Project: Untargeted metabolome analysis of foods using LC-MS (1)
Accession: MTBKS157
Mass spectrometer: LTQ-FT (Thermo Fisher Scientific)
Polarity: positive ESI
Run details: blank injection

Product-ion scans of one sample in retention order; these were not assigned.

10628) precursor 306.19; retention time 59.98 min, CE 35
97.05 55
100.82 36
216.89 21
236.20 43
258.58 38
265.35 48
270.52 100
271.28 26
288.14 84
289.37 29

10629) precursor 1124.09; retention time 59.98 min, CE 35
666.30 51
780.86 100
941.84 52
991.31 81

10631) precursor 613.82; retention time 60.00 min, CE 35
269.17 19
481.61 15
597.80 100

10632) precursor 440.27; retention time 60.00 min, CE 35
175.14 25
352.40 36
361.14 18
381.25 30
385.47 66
404.97 33
411.22 34
412.07 36
421.35 41
422.21 100

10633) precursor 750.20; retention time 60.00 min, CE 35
510.43 100

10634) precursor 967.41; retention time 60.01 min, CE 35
723.93 20
865.16 100

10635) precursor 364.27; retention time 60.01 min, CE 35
218.64 12
253.08 29
270.94 11
304.76 14
323.15 27
328.07 12
346.16 100
347.06 49
348.32 24
349.97 17

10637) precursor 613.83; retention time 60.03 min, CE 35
310.21 46
423.31 80
443.21 43
469.56 75
555.22 90
595.13 100

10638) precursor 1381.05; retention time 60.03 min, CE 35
659.93 100

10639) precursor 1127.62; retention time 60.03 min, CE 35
719.49 100
762.88 31
920.02 12

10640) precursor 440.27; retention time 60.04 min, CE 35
255.04 100
271.31 28
285.44 36
313.07 59
335.15 76
399.23 78
404.95 76
421.38 30
422.21 42
440.16 55

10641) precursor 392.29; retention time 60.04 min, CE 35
129.29 25
149.07 100
150.09 31
167.10 16
193.19 35
206.35 19
289.20 13
315.01 10
343.30 31
374.22 19

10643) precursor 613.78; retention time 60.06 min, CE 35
252.66 87
400.24 96
577.28 50
593.10 29
597.51 100

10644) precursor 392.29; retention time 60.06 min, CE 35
126.98 42
149.05 100
233.13 39
261.43 28
264.95 48
271.12 28
278.89 40
280.15 74
373.79 29
374.65 40

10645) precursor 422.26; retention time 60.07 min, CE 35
176.45 23
281.09 15
302.45 31
369.21 71
386.62 46
387.26 27
390.89 37
393.51 17
404.03 36
405.02 100

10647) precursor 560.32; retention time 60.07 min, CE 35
273.33 52
309.15 75
354.34 42
443.76 64
481.54 57
489.15 100
543.17 51

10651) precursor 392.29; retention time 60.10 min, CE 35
149.00 33
150.15 66
167.07 61
175.26 55
261.89 36
278.97 46
280.12 54
329.18 64
356.75 63
374.45 100

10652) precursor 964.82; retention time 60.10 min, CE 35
866.58 47
921.25 100

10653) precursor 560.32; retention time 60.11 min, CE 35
209.07 34
221.38 33
369.07 43
371.31 68
465.08 31
481.87 27
483.41 100
496.95 83
523.89 79
541.73 58

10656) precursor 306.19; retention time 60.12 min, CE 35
157.31 39
164.87 26
173.61 54
206.28 37
250.46 23
257.17 28
271.23 100
275.02 21
288.05 85
288.80 17

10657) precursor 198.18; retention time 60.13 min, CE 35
72.18 23
80.71 37
82.99 90
93.03 24
96.78 20
106.97 100
120.94 34
123.07 20
153.82 37
156.60 39

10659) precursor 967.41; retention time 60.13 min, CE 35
389.59 31
735.16 100
952.59 21

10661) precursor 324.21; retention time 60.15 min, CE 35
211.98 4
268.26 100

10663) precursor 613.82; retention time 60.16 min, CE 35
283.23 49
405.20 80
433.69 98
487.19 43
497.12 71
525.04 73
564.87 34
572.69 37
593.48 100
595.49 67

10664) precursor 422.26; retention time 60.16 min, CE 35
220.75 48
243.18 56
253.03 49
261.27 100
265.24 94
299.17 62
337.05 32
365.03 31
372.95 71
404.49 60

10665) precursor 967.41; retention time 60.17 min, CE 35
566.11 35
620.68 21
816.97 100
949.18 19

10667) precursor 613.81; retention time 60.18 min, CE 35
283.50 39
407.72 22
408.61 74
438.20 77
453.16 35
497.74 61
551.85 23
568.89 100
582.91 25
595.27 95

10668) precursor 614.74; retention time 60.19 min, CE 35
370.84 100
481.98 25
578.29 91
597.56 52

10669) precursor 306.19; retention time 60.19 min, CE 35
112.88 15
117.24 20
214.78 14
241.18 10
257.29 20
262.12 11
270.64 100
288.10 71
289.02 37
292.29 11

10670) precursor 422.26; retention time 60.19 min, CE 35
261.07 42
321.15 48
337.32 77
343.05 40
351.15 46
359.25 70
369.26 69
403.62 89
404.51 100
405.22 98

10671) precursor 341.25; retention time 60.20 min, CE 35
109.03 9
130.99 6
187.09 14
196.93 6
199.01 6
305.16 19
323.18 100

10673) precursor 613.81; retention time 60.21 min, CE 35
353.92 25
355.31 58
362.90 55
372.07 57
537.69 100

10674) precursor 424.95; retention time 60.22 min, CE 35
175.23 75
193.16 63
228.86 58
336.27 27
353.29 55
389.22 44
402.36 65
406.16 48
407.39 100
416.12 65

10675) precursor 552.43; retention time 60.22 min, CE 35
313.39 17
341.14 10
401.41 19
516.46 13
535.20 87
544.47 100

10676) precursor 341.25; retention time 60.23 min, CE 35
123.06 5
145.10 5
172.66 4
215.08 5
283.07 14
295.27 9
313.04 5
323.22 100
338.38 3

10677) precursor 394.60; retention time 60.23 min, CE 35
155.24 16
286.15 23
309.44 12
327.29 8
344.95 13
349.38 32
350.88 39
359.30 12
376.21 38
377.28 100

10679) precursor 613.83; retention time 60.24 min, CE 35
285.54 23
305.14 19
323.03 36
415.35 96
425.40 23
508.07 52
533.04 44
569.27 58
595.26 73
595.92 100

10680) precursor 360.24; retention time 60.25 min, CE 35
113.03 8
170.84 7
223.12 19
236.94 18
271.32 11
288.99 9
310.83 7
323.93 13
324.86 22
342.27 100

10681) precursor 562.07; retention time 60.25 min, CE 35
172.96 63
295.35 60
328.35 21
439.25 20
477.62 23
512.33 23
513.50 100
516.32 17
545.05 30

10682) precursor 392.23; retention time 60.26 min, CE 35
150.11 100
191.05 20
229.39 25
263.15 46
280.04 69
320.09 51
349.38 31
351.91 34
357.10 44
375.24 25

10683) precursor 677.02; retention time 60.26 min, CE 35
603.75 62
636.41 94
659.06 100

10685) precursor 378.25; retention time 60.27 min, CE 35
125.12 15
151.18 16
215.14 18
217.20 13
227.25 16
288.93 12
329.28 17
342.84 29
360.21 45
361.02 100

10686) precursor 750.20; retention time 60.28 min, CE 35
272.05 22
417.82 24
537.67 16
576.03 57
606.57 31
703.92 19
724.97 13
728.90 60
731.38 55
741.01 100

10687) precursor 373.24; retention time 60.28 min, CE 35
211.43 12
227.13 12
228.41 14
250.97 12
281.30 18
285.25 26
327.24 12
345.28 12
354.56 31
355.28 100

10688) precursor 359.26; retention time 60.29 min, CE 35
167.17 19
271.12 18
289.31 32
307.28 27
311.15 19
324.49 32
325.24 16
328.87 29
341.93 100
343.13 57

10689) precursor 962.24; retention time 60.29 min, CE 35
288.78 100
749.81 94

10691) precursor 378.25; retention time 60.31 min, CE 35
121.25 11
139.05 10
145.01 8
148.89 7
152.87 6
179.37 5
315.05 5
342.53 12
343.14 13
360.83 100

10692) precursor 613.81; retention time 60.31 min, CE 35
295.32 83
368.90 75
396.98 30
403.19 51
441.18 98
481.44 65
509.06 43
521.72 31
558.99 39
595.66 100

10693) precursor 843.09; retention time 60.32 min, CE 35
261.15 100
636.25 51

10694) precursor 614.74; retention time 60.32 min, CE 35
195.69 65
252.12 21
510.10 47
518.88 98
555.47 31
568.04 43
569.26 78
570.23 27
596.22 100

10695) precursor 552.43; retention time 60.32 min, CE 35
249.20 25
314.29 38
329.32 25
353.21 36
412.80 42
422.39 52
464.64 37
508.80 86
516.96 42
535.38 100

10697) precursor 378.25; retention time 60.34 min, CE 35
140.88 25
211.14 35
249.20 24
288.75 23
291.50 35
337.03 29
342.42 22
343.19 70
360.65 100
361.32 27

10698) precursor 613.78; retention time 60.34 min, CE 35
315.49 67
337.83 84
595.21 100

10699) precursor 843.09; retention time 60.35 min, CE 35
425.03 12
546.61 14
714.09 45
727.72 5
751.08 4
804.95 40
826.64 20
842.90 100

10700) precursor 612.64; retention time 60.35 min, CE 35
329.47 14
385.52 77
454.20 51
506.55 100
595.23 21

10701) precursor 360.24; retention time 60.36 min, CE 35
179.20 25
183.27 35
193.15 25
206.97 34
223.22 66
293.01 28
324.81 100
329.16 36
342.23 100
343.13 48

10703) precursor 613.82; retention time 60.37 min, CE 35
285.21 34
319.35 21
354.29 27
393.53 22
469.18 19
507.26 19
515.25 48
593.15 100
605.86 64
606.87 27

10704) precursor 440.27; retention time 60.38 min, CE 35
161.22 37
167.77 24
271.11 56
277.14 36
279.35 29
314.04 37
325.31 57
326.29 100
376.16 46
393.98 37

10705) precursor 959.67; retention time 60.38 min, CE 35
505.21 39
698.14 10
789.29 43
903.32 27
936.05 47
941.16 100
941.84 31

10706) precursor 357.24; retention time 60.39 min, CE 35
113.04 3
272.39 3
282.09 3
315.83 4
321.36 15
339.25 100
